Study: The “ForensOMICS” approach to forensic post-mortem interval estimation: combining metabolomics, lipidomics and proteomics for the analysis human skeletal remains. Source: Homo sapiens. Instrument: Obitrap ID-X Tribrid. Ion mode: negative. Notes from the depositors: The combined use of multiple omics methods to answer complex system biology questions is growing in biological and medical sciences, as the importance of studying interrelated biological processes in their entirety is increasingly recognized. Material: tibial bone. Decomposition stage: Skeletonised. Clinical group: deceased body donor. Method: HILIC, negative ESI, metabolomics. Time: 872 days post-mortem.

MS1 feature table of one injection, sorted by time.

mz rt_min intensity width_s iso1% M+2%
399.0390 1.92 4.8e4 5 - -
740.4326 1.93 2.3e5 6 58 -
1146.6854 1.93 1.6e5 5 70 38
657.4567 1.93 1.4e5 6 56 -
828.4852 1.93 1.3e5 6 66 -
716.4333 1.93 1.1e5 6 50 -
469.2562 1.93 9.7e4 12 - -
651.3735 1.93 9.1e4 3 42 -
1124.6998 1.93 9.1e4 6 72 -
822.4739 1.93 7.3e4 10 - -
772.4566 1.93 6.9e4 4 - -
706.3156 1.93 6.5e4 5 - -
1112.7004 1.93 6.3e4 4 53 -
517.2142 1.93 6.2e4 5 - -
947.5895 1.93 6.1e4 8 - -
1074.6856 1.93 5.5e4 4 - -
759.4551 1.93 5.5e4 7 - -
749.0802 1.93 4.7e4 6 - -
824.4451 1.94 1.8e5 6 63 43
778.4476 1.94 1.0e5 6 62 -
489.2078 1.94 7.9e4 4 - -
1121.6219 1.94 6.1e4 6 - -
431.1822 1.94 4.8e4 8 - -
371.0643 1.95 2.2e5 5 25 -
694.4271 1.95 1.1e5 6 41 -
826.5262 1.95 1.1e5 12 - -
367.1364 1.95 6.0e4 11 - -
820.4611 1.95 5.8e4 6 - -
571.2609 1.95 5.4e4 6 - -
355.1742 1.95 4.9e4 14 - -
519.2113 1.95 4.8e4 4 - -
794.5009 1.96 2.0e5 8 56 -
997.6176 1.96 1.4e5 8 57 61
758.4548 1.96 1.3e5 6 - -
768.5210 1.96 1.3e5 6 55 -
946.5863 1.96 1.2e5 6 - -
861.5059 1.96 1.1e5 8 - -
980.4770 1.96 7.8e4 8 - -
830.4987 1.96 7.1e4 5 - -
557.1225 1.96 6.7e4 6 - -
465.3224 1.96 6.4e4 6 - -
373.2011 1.96 6.4e4 11 - -
785.5575 1.96 6.0e4 5 - -
883.4885 1.96 5.9e4 7 - -
705.3722 1.96 5.5e4 5 - -
555.1258 1.96 5.5e4 4 - -
888.5043 1.96 4.9e4 7 - -
488.2063 1.97 2.2e5 7 - -
1090.7159 1.97 2.0e5 7 67 29
784.4721 1.97 1.6e5 7 68 -
489.2579 1.97 1.5e5 5 36 -
356.1852 1.97 1.2e5 5 - -
1094.6897 1.97 1.1e5 5 56 -
355.2836 1.97 1.0e5 6 - -
816.4995 1.97 1.0e5 9 46 -
1138.7153 1.97 9.5e4 5 65 -
543.1600 1.97 9.4e4 6 - -
958.4924 1.97 8.5e4 7 59 -
1126.7132 1.97 8.2e4 5 - -
598.3006 1.97 7.9e4 7 - -
447.3308 1.97 7.8e4 6 - -
1056.7316 1.97 7.4e4 7 - -
843.4653 1.97 7.3e4 6 - -
906.4410 1.97 6.5e4 6 - -
770.4547 1.97 6.4e4 7 - -
919.5308 1.97 6.3e4 6 - -
740.3000 1.97 6.1e4 7 73 54
768.4856 1.97 5.6e4 8 - -
738.4748 1.97 5.3e4 6 - -
781.4879 1.97 5.1e4 6 - -
962.6413 1.97 5.0e4 6 - -
637.4881 1.97 4.9e4 8 - -
383.3147 1.97 4.7e4 9 - -
764.5259 1.98 2.3e5 8 53 -
1104.7325 1.98 1.9e5 6 65 31
964.4701 1.98 1.3e5 8 - -
367.2296 1.98 1.2e5 7 - -
671.4726 1.98 1.2e5 5 - -
782.4352 1.98 1.2e5 6 44 -
1160.7001 1.98 1.2e5 5 74 30
387.2851 1.98 1.2e5 5 - -
539.4298 1.98 8.2e4 9 - -
681.4422 1.98 7.3e4 7 - -
627.5001 1.98 6.7e4 9 - -
423.1594 1.98 6.4e4 6 - -
783.5397 1.98 6.0e4 4 - -
382.1642 1.98 5.8e4 10 - -
559.3232 1.98 5.7e4 6 - -
948.5861 1.98 5.7e4 6 - -
571.2868 1.98 5.6e4 6 - -
467.3356 1.98 5.5e4 12 - -
611.1477 1.98 5.4e4 5 - -
878.5176 1.98 4.8e4 6 - -
746.4583 1.99 2.5e5 6 50 21
503.3572 1.99 1.6e5 6 34 -
475.1729 1.99 1.4e5 6 33 -
618.3688 1.99 8.7e4 5 - -
1048.6493 1.99 6.7e4 4 - -
417.2088 1.99 6.2e4 4 - -
533.3462 1.99 5.0e4 9 - -
513.2197 1.99 4.8e4 3 - -
872.4466 1.99 4.8e4 4 - -
366.1330 2.00 2.2e5 12 - -
439.3523 2.00 1.5e5 5 - -
916.4764 2.00 1.4e5 9 43 -
771.4381 2.00 1.0e5 5 36 -
744.4198 2.00 1.0e5 5 75 47
521.0809 2.00 7.7e4 6 - -
609.4716 2.00 6.3e4 29 - -
439.2833 2.00 5.9e4 8 - -
842.4635 2.01 2.4e5 9 - -
926.5578 2.01 2.0e5 7 63 25
365.2163 2.01 1.8e5 6 23 -
473.3221 2.01 1.7e5 6 30 -
619.4014 2.01 1.5e5 8 36 -
632.3848 2.01 1.5e5 5 33 -
827.5233 2.01 1.3e5 9 - -
491.2643 2.01 1.3e5 6 - -
851.4968 2.01 1.2e5 9 - -
868.4246 2.01 1.2e5 5 54 -
924.5082 2.01 1.0e5 8 71 -
587.3179 2.01 7.6e4 5 - -
730.4979 2.01 7.6e4 5 - -
809.4546 2.01 7.3e4 6 - -
808.5160 2.01 7.2e4 16 - -
752.4898 2.01 7.0e4 9 - -
395.3147 2.01 6.9e4 22 - -
491.2822 2.01 6.8e4 5 - -
843.5063 2.01 6.2e4 6 - -
672.4755 2.01 6.2e4 5 - -
637.4461 2.01 6.0e4 7 - -
842.5023 2.01 5.9e4 9 - -
365.2680 2.01 4.9e4 4 - -
487.3049 2.01 4.8e4 13 - -
417.2255 2.01 4.8e4 5 - -
590.4481 2.01 4.7e4 13 - -
916.5286 2.02 2.6e5 6 74 45
1108.7060 2.02 1.9e5 6 80 30
657.4204 2.02 1.8e5 16 41 20
750.5102 2.02 1.3e5 8 63 -
621.4168 2.02 1.3e5 19 55 -
489.1828 2.02 1.2e5 3 - -
740.5271 2.02 1.2e5 6 46 -
832.4724 2.02 8.6e4 7 - -
766.5053 2.02 8.3e4 8 63 -
910.4916 2.02 7.9e4 6 56 -
711.4886 2.02 7.4e4 3 - -
1049.6506 2.02 6.6e4 4 - -
920.4481 2.02 6.5e4 3 - -
753.4954 2.02 6.0e4 6 - -
641.3755 2.02 5.0e4 3 - -
760.4734 2.03 1.6e5 5 68 -
381.2297 2.03 1.2e5 5 - -
599.3177 2.03 1.2e5 5 - -
676.4120 2.03 9.7e4 6 - -
796.4499 2.03 8.6e4 6 - -
584.3641 2.03 8.6e4 9 - -
887.5002 2.03 8.5e4 6 - -
813.5066 2.03 8.4e4 8 - -
570.3477 2.03 7.0e4 7 - -
531.3282 2.03 6.4e4 9 - -
595.4914 2.03 6.0e4 8 - -
585.3397 2.03 5.6e4 6 - -
469.3306 2.03 5.1e4 10 - -
671.4369 2.03 4.8e4 9 - -
503.3000 2.03 4.7e4 6 - -
630.3696 2.04 3.0e5 5 31 -
1040.7364 2.04 2.2e5 5 64 -
625.4479 2.04 2.0e5 39 42 -
537.2699 2.04 1.3e5 6 29 -
365.1440 2.04 1.3e5 4 - -
381.2447 2.04 1.1e5 5 - -
483.2714 2.04 1.1e5 8 - -
425.2527 2.04 1.0e5 9 - -
388.2505 2.04 8.9e4 5 - -
758.4810 2.04 8.8e4 4 - -
852.4786 2.04 6.7e4 17 - -
521.1646 2.04 6.2e4 3 - -
755.5145 2.04 5.8e4 5 - -
1078.7460 2.04 5.5e4 4 - -
451.3406 2.04 5.3e4 9 - -
603.4999 2.04 4.7e4 7 - -
1088.7361 2.05 3.0e5 6 - -
735.5178 2.05 2.8e5 6 31 -
509.2870 2.05 1.1e5 6 - -
569.3343 2.05 6.5e4 14 - -
695.4579 2.05 6.0e4 7 - -
353.2139 2.06 1.6e5 12 - -
447.3113 2.06 9.7e4 5 - -
585.0964 2.06 6.3e4 5 - -
630.5185 2.06 5.0e4 14 - -
442.2402 2.06 4.8e4 11 - -
596.9985 2.06 1.3e5 6 - -
365.2297 2.06 8.5e4 20 - -
383.2191 2.06 6.1e4 9 - -
598.3940 2.06 5.5e4 9 - -
862.4417 2.06 5.5e4 5 - -
631.9993 2.06 5.5e4 5 - -
922.5276 2.06 5.3e4 6 - -
1089.7398 2.07 1.9e5 5 46 -
